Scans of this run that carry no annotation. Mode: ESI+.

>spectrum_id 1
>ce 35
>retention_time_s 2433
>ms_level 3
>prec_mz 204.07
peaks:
mz[146.922] = 100
$$$$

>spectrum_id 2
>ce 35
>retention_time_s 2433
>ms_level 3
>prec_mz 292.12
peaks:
mz[154.791] = 3
mz[204.018] = 37
mz[220.134] = 2
mz[221.059] = 40
mz[275.138] = 100
$$$$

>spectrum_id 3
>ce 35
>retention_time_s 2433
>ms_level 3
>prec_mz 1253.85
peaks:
mz[889.780] = 43
mz[1075.402] = 71
mz[1084.348] = 41
mz[1106.095] = 38
mz[1140.110] = 31
mz[1155.760] = 100
mz[1204.106] = 45
mz[1222.396] = 56
mz[1236.622] = 48
mz[1239.637] = 93
$$$$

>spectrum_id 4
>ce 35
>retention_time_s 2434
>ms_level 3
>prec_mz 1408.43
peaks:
mz[822.336] = 25
mz[1017.756] = 40
mz[1018.452] = 67
mz[1124.065] = 100
mz[1147.066] = 36
mz[1244.602] = 34
mz[1335.705] = 51
mz[1344.452] = 36
mz[1351.445] = 87
mz[1377.087] = 58
$$$$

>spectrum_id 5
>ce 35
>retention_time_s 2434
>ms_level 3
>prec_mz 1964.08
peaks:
mz[804.014] = 7
mz[1874.444] = 11
mz[1875.573] = 12
mz[1925.657] = 8
mz[1926.982] = 6
mz[1931.749] = 5
mz[1937.202] = 100
mz[1944.856] = 5
mz[1958.916] = 8
mz[1960.134] = 12
$$$$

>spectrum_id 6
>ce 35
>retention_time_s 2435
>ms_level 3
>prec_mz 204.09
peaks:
mz[147.000] = 100
$$$$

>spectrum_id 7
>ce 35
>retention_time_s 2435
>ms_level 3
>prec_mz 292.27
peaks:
mz[204.143] = 29
mz[221.132] = 43
mz[275.170] = 100
$$$$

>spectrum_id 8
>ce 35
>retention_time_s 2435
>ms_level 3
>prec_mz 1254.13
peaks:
mz[663.480] = 20
mz[1132.499] = 28
mz[1138.582] = 24
mz[1143.353] = 24
mz[1156.201] = 41
mz[1196.144] = 51
mz[1204.787] = 26
mz[1236.774] = 100
mz[1239.613] = 32
mz[1244.147] = 20
$$$$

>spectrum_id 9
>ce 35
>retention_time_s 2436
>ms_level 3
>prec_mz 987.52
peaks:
mz[438.174] = 60
mz[550.307] = 57
mz[566.529] = 52
mz[578.088] = 52
mz[677.471] = 52
mz[694.370] = 57
mz[804.525] = 34
mz[805.244] = 39
mz[822.573] = 100
mz[970.553] = 86
$$$$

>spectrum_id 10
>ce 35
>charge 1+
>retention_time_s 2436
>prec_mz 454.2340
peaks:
mz[146.957] = 10
mz[204.120] = 100
mz[221.204] = 6
mz[234.155] = 8
mz[275.276] = 15
mz[290.279] = 5
mz[292.226] = 46
mz[308.220] = 39
mz[436.310] = 20
mz[437.253] = 43
$$$$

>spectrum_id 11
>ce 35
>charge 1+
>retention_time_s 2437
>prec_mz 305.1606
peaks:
mz[111.872] = 100
mz[194.011] = 4
$$$$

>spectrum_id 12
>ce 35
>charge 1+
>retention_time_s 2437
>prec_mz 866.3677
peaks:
mz[428.301] = 6
mz[517.377] = 100
mz[573.371] = 6
mz[591.424] = 5
mz[644.197] = 16
mz[662.230] = 73
mz[680.378] = 30
mz[742.013] = 6
mz[835.110] = 6
mz[848.251] = 12
$$$$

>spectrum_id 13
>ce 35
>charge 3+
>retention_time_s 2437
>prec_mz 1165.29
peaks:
mz[987.515] = 18
mz[1408.310] = 17
mz[1471.837] = 17
mz[1948.977] = 31
mz[1957.679] = 100
mz[1969.386] = 34
mz[1972.007] = 16
mz[1989.110] = 48
mz[1990.005] = 17
mz[1993.713] = 13
$$$$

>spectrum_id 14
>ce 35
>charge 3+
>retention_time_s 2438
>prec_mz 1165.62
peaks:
mz[963.211] = 32
mz[987.459] = 56
mz[1017.709] = 52
mz[1253.897] = 100
mz[1408.200] = 31
mz[1929.333] = 66
mz[1950.542] = 54
mz[1956.914] = 31
mz[1982.268] = 75
mz[1994.663] = 44
$$$$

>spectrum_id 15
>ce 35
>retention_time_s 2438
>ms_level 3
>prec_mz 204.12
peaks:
mz[146.928] = 100
mz[175.636] = 2
$$$$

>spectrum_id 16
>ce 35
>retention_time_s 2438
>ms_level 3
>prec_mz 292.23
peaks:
mz[90.501] = 2
mz[100.008] = 4
mz[204.133] = 31
mz[221.124] = 35
mz[275.195] = 100
$$$$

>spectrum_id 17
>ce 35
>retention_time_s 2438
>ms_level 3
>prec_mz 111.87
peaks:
mz[69.971] = 44
mz[86.287] = 100
$$$$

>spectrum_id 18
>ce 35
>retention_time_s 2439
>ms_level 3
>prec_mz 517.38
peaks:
mz[205.059] = 15
mz[223.883] = 5
mz[241.978] = 14
mz[285.316] = 24
mz[313.254] = 100
mz[333.238] = 6
mz[383.154] = 4
mz[430.270] = 12
mz[471.168] = 6
mz[499.232] = 41
$$$$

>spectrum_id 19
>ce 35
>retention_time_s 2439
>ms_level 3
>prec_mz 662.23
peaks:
mz[364.041] = 4
mz[428.282] = 45
mz[481.254] = 6
mz[547.332] = 9
mz[555.333] = 15
mz[573.302] = 28
mz[616.327] = 6
mz[626.229] = 12
mz[634.316] = 16
mz[644.372] = 100
$$$$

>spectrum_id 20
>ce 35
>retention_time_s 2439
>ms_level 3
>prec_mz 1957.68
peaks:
mz[1835.699] = 7
mz[1886.668] = 11
mz[1889.990] = 6
mz[1919.475] = 21
mz[1934.471] = 9
mz[1939.421] = 15
mz[1941.972] = 72
mz[1948.192] = 100
mz[1951.909] = 7
mz[1953.551] = 8
$$$$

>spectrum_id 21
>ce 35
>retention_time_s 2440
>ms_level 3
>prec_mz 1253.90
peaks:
mz[565.047] = 25
mz[582.200] = 45
mz[821.626] = 31
mz[891.362] = 34
mz[908.523] = 100
mz[1002.766] = 80
mz[1198.289] = 56
mz[1223.365] = 43
mz[1236.658] = 26
mz[1239.697] = 90
$$$$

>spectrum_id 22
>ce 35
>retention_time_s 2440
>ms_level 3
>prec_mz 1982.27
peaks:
mz[1917.833] = 3
mz[1936.713] = 23
mz[1940.331] = 3
mz[1949.402] = 100
mz[1957.618] = 13
mz[1970.399] = 2
mz[1974.213] = 2
mz[1978.017] = 3
mz[1980.426] = 10
$$$$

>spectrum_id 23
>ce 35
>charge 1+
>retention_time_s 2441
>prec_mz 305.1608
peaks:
mz[111.979] = 100
mz[194.207] = 4
$$$$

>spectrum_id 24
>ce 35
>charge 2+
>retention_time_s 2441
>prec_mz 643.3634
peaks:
mz[537.403] = 100
mz[540.281] = 7
mz[606.425] = 5
mz[625.436] = 6
mz[634.400] = 4
mz[680.478] = 5
mz[734.368] = 4
mz[978.612] = 11
mz[1073.535] = 10
mz[1079.566] = 11
$$$$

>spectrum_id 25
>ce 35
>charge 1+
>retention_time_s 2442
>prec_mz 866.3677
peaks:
mz[313.302] = 7
mz[428.272] = 8
mz[517.345] = 100
mz[573.226] = 9
mz[591.352] = 6
mz[634.452] = 3
mz[644.360] = 25
mz[662.374] = 82
mz[680.424] = 20
mz[848.246] = 16
$$$$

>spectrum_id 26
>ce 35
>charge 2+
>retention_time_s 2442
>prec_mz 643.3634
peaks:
mz[537.510] = 100
mz[540.509] = 6
mz[606.340] = 6
mz[680.322] = 6
mz[731.120] = 5
mz[800.670] = 4
mz[978.760] = 9
mz[1073.572] = 6
mz[1079.613] = 8
mz[1080.592] = 5
$$$$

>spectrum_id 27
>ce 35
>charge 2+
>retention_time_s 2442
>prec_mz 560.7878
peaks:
mz[316.203] = 13
mz[476.950] = 96
mz[525.482] = 47
mz[641.292] = 16
mz[788.418] = 13
mz[805.449] = 100
mz[806.461] = 38
mz[845.414] = 16
mz[952.511] = 32
mz[973.558] = 13
$$$$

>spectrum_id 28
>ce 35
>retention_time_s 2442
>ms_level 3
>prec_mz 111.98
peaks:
mz[70.010] = 100
$$$$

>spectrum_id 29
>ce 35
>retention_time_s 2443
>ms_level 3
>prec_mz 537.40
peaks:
mz[227.074] = 30
mz[242.087] = 17
mz[269.177] = 14
mz[340.314] = 20
mz[341.286] = 16
mz[400.276] = 18
mz[450.653] = 15
mz[462.859] = 27
mz[468.318] = 30
mz[528.679] = 100
$$$$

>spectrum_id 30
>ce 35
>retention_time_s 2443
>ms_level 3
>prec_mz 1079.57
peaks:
mz[537.060] = 8
mz[594.837] = 6
mz[641.514] = 20
mz[849.685] = 8
mz[865.687] = 12
mz[867.569] = 100
mz[931.620] = 6
mz[964.643] = 11
mz[1051.627] = 7
mz[1061.583] = 16
$$$$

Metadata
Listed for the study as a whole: food metagenome, blank sample
Acquired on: LTQ-FT (Thermo Fisher Scientific)
Run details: food: Bread; organism: food metagenome
Project: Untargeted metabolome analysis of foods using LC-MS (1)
